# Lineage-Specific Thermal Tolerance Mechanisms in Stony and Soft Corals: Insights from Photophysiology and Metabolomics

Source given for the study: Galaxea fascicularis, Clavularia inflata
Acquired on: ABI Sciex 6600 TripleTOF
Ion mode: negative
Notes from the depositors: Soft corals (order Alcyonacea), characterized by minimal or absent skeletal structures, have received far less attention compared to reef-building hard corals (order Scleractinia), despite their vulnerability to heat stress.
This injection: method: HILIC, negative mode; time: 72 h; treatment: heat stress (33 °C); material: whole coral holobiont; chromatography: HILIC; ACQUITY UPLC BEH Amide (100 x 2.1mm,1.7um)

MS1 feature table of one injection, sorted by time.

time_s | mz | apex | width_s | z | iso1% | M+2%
23 | 127.924 | 5.0e3 | 3 | - | - | -
23 | 733.203 | 4.9e3 | 3 | - | - | -
23 | 765.164 | 4.7e3 | 3 | - | - | -
23 | 494.974 | 4.0e3 | 3 | - | - | -
23 | 144.965 | 3.7e3 | 3 | - | - | -
23 | 369.996 | 3.7e3 | 3 | - | - | -
23 | 510.940 | 3.6e3 | 3 | - | - | -
23 | 793.196 | 3.5e3 | 3 | - | - | -
23 | 795.191 | 3.2e3 | 3 | - | - | -
23 | 490.977 | 2.9e3 | 3 | - | - | -
23 | 79.957 | 2.5e3 | 2 | - | - | -
23 | 512.937 | 2.5e3 | 3 | - | - | -
24 | 779.549 | 3.4e4 | 3 | 1 | 48 | -
24 | 533.385 | 3.3e4 | 2 | 1 | 30 | -
24 | 148.952 | 2.9e4 | 3 | - | - | -
24 | 1018.554 | 2.9e4 | 3 | 1 | 78 | -
24 | 517.355 | 2.8e4 | 2 | 1 | 33 | -
24 | 207.069 | 2.8e4 | 3 | - | - | -
24 | 225.033 | 2.4e4 | 4 | 1 | 14 | -
24 | 571.402 | 2.3e4 | 2 | 1 | 35 | -
24 | 585.432 | 2.3e4 | 3 | - | - | -
24 | 773.594 | 2.3e4 | 3 | 1 | 46 | -
24 | 562.418 | 2.0e4 | 2 | - | - | -
24 | 230.996 | 1.8e4 | 2 | - | - | -
24 | 601.448 | 1.7e4 | 2 | - | - | -
24 | 675.446 | 1.6e4 | 3 | - | - | -
24 | 541.317 | 1.5e4 | 3 | - | - | -
24 | 543.370 | 1.4e4 | 2 | - | - | -
24 | 273.116 | 1.4e4 | 3 | - | - | -
24 | 473.306 | 1.4e4 | 2 | - | - | -
24 | 807.577 | 1.3e4 | 3 | - | - | -
24 | 597.412 | 1.3e4 | 3 | - | - | -
24 | 703.480 | 1.2e4 | 3 | - | - | -
24 | 316.094 | 1.1e4 | 3 | - | - | -
24 | 493.368 | 1.0e4 | 2 | - | - | -
24 | 559.402 | 9.1e3 | 2 | - | - | -
24 | 291.126 | 7.0e3 | 3 | - | - | -
24 | 457.277 | 6.9e3 | 3 | - | - | -
24 | 424.061 | 6.3e3 | 2 | - | - | -
24 | 545.661 | 5.6e3 | 3 | - | - | -
